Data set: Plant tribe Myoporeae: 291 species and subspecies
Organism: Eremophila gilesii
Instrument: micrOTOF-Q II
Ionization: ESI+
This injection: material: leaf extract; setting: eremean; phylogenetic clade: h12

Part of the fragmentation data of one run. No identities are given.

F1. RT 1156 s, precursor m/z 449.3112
<pre>
    81.068 <0.057>
    83.085 <0.144>
    93.072 <0.052>
    107.084 <0.053>
    109.103 <0.078>
    111.080 <1.000>
    112.085 <0.072>
    121.102 <0.045>
    121.124 <0.035>
    123.115 <0.149>
    133.103 <0.043>
    135.118 <0.064>
    145.100 <0.043>
    147.118 <0.038>
    149.136 <0.055>
    161.134 <0.040>
    175.146 <0.044>
    191.141 <0.034>
    193.159 <0.032>
    221.148 <0.040>
    247.165 <0.047>
    257.225 <0.038>
    285.220 <0.116>
    286.226 <0.035>
    303.231 <0.372>
    304.235 <0.085>
    321.240 <0.095>
    322.233 <0.033>
</pre>

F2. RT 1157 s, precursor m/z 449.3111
<pre>
    81.070 <0.038>
    83.085 <0.114>
    93.071 <0.062>
    95.085 <0.073>
    107.087 <0.043>
    109.102 <0.117>
    111.080 <1.000>
    112.085 <0.083>
    121.100 <0.055>
    123.118 <0.113>
    133.104 <0.032>
    135.118 <0.047>
    147.116 <0.046>
    149.130 <0.041>
    159.116 <0.039>
    163.146 <0.031>
    175.150 <0.039>
    187.146 <0.043>
    233.144 <0.038>
    257.226 <0.055>
    267.215 <0.041>
    285.221 <0.117>
    303.232 <0.403>
    304.237 <0.084>
    321.239 <0.120>
</pre>

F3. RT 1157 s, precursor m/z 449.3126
<pre>
    81.071 <0.040>
    83.086 <0.107>
    93.070 <0.052>
    95.086 <0.094>
    107.084 <0.045>
    109.103 <0.044>
    111.081 <1.000>
    112.085 <0.076>
    121.100 <0.053>
    123.119 <0.133>
    133.103 <0.049>
    135.118 <0.044>
    147.117 <0.050>
    149.133 <0.064>
    159.116 <0.040>
    161.131 <0.060>
    163.144 <0.031>
    173.132 <0.035>
    175.146 <0.045>
    187.144 <0.044>
    247.167 <0.040>
    257.227 <0.057>
    267.213 <0.066>
    275.238 <0.059>
    285.223 <0.083>
    303.231 <0.436>
    304.235 <0.110>
    321.243 <0.137>
</pre>

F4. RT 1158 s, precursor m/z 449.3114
<pre>
    69.070 <0.032>
    81.069 <0.035>
    83.085 <0.105>
    93.069 <0.044>
    95.086 <0.063>
    107.087 <0.068>
    109.102 <0.063>
    111.080 <1.000>
    112.085 <0.085>
    121.102 <0.047>
    123.117 <0.150>
    133.101 <0.043>
    135.117 <0.064>
    145.100 <0.039>
    147.119 <0.046>
    149.132 <0.057>
    161.134 <0.039>
    175.147 <0.041>
    193.159 <0.052>
    201.165 <0.034>
    229.151 <0.033>
    257.222 <0.052>
    267.211 <0.062>
    275.236 <0.039>
    285.221 <0.114>
    303.228 <0.447>
    304.234 <0.109>
    321.245 <0.093>
</pre>

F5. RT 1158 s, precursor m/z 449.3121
<pre>
    81.071 <0.042>
    83.086 <0.119>
    93.070 <0.047>
    95.086 <0.093>
    107.088 <0.063>
    109.102 <0.084>
    111.081 <1.000>
    112.083 <0.065>
    121.099 <0.068>
    123.117 <0.123>
    133.100 <0.089>
    135.116 <0.065>
    149.133 <0.056>
    159.117 <0.036>
    175.147 <0.045>
    187.148 <0.041>
    201.164 <0.037>
    221.156 <0.040>
    233.156 <0.037>
    247.167 <0.041>
    257.222 <0.048>
    267.213 <0.048>
    275.237 <0.056>
    285.220 <0.117>
    303.231 <0.521>
    304.237 <0.081>
    321.244 <0.125>
    322.243 <0.037>
</pre>

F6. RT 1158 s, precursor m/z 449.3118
<pre>
    81.069 <0.040>
    83.086 <0.114>
    93.070 <0.042>
    95.084 <0.068>
    107.086 <0.036>
    109.102 <0.076>
    111.080 <1.000>
    112.083 <0.065>
    121.101 <0.064>
    123.116 <0.170>
    133.100 <0.047>
    135.117 <0.058>
    147.116 <0.056>
    149.133 <0.034>
    159.116 <0.034>
    161.132 <0.048>
    175.146 <0.051>
    187.148 <0.033>
    233.153 <0.038>
    257.229 <0.034>
    267.208 <0.057>
    285.221 <0.140>
    303.232 <0.401>
    304.233 <0.079>
    321.246 <0.077>
    322.254 <0.039>
</pre>

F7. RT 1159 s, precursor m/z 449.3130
<pre>
    81.069 <0.043>
    83.087 <0.121>
    93.069 <0.072>
    95.086 <0.080>
    107.086 <0.048>
    109.101 <0.082>
    111.080 <1.000>
    112.083 <0.077>
    119.085 <0.035>
    121.103 <0.069>
    123.117 <0.140>
    135.117 <0.050>
    145.104 <0.050>
    147.117 <0.038>
    149.136 <0.034>
    159.114 <0.050>
    161.132 <0.037>
    175.148 <0.037>
    193.155 <0.043>
    221.150 <0.040>
    257.228 <0.042>
    267.208 <0.051>
    275.232 <0.041>
    285.221 <0.117>
    286.226 <0.037>
    303.231 <0.412>
    304.233 <0.094>
    321.245 <0.084>
</pre>

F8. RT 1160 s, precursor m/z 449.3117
<pre>
    83.085 <0.079>
    93.070 <0.093>
    95.085 <0.078>
    107.085 <0.060>
    109.101 <0.071>
    111.080 <1.000>
    112.083 <0.063>
    121.102 <0.069>
    123.117 <0.193>
    133.100 <0.039>
    135.115 <0.052>
    145.105 <0.031>
    147.118 <0.034>
    149.133 <0.044>
    159.116 <0.033>
    163.147 <0.035>
    175.149 <0.037>
    187.145 <0.031>
    201.161 <0.036>
    221.153 <0.045>
    257.227 <0.036>
    267.216 <0.044>
    275.235 <0.047>
    285.220 <0.094>
    303.233 <0.427>
    304.232 <0.088>
    321.241 <0.102>
</pre>

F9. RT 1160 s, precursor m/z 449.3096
<pre>
    81.071 <0.037>
    83.085 <0.084>
    93.071 <0.047>
    95.086 <0.078>
    107.085 <0.061>
    109.101 <0.071>
    111.080 <1.000>
    112.084 <0.060>
    119.088 <0.046>
    121.102 <0.036>
    123.115 <0.170>
    133.100 <0.060>
    135.117 <0.068>
    145.101 <0.040>
    147.117 <0.046>
    159.116 <0.057>
    161.131 <0.042>
    163.150 <0.041>
    175.153 <0.045>
    201.162 <0.035>
    205.159 <0.032>
    257.228 <0.039>
    267.213 <0.086>
    275.240 <0.045>
    285.220 <0.105>
    303.232 <0.384>
    304.233 <0.084>
    321.244 <0.090>
</pre>

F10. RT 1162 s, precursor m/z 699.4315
<pre>
    81.064 <0.049>
    151.145 <0.050>
    165.121 <0.048>
    191.107 <0.048>
    231.136 <0.051>
    255.213 <0.042>
    259.194 <0.057>
    277.180 <0.058>
    287.221 <0.088>
    288.202 <0.043>
    297.209 <0.047>
    299.197 <0.092>
    303.227 <0.045>
    305.218 <0.068>
    315.196 <0.088>
    317.210 <0.259>
    318.211 <0.104>
    319.224 <0.052>
    335.220 <1.000>
    336.228 <0.184>
    337.239 <0.081>
    342.254 <0.046>
    347.225 <0.061>
    361.224 <0.044>
    366.266 <0.052>
    645.587 <0.042>
</pre>

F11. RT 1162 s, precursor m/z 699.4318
<pre>
    95.084 <0.098>
    123.107 <0.054>
    145.120 <0.054>
    151.073 <0.080>
    269.228 <0.058>
    271.204 <0.113>
    277.181 <0.051>
    287.196 <0.089>
    289.215 <0.062>
    299.195 <0.057>
    303.264 <0.047>
    305.220 <0.046>
    315.188 <0.102>
    317.212 <0.282>
    318.222 <0.057>
    319.222 <0.062>
    335.220 <1.000>
    336.230 <0.150>
    337.226 <0.116>
    347.216 <0.095>
    683.564 <0.046>
    697.410 <0.045>
</pre>

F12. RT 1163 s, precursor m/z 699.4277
<pre>
    95.085 <0.048>
    239.138 <0.050>
    269.197 <0.057>
    277.172 <0.077>
    277.209 <0.074>
    299.201 <0.065>
    300.201 <0.043>
    305.215 <0.069>
    315.198 <0.067>
    317.211 <0.422>
    318.211 <0.065>
    319.223 <0.056>
    321.237 <0.054>
    330.204 <0.049>
    334.200 <0.055>
    335.226 <1.000>
    336.212 <0.177>
    337.235 <0.080>
    342.323 <0.043>
    347.219 <0.082>
    681.410 <0.052>
</pre>
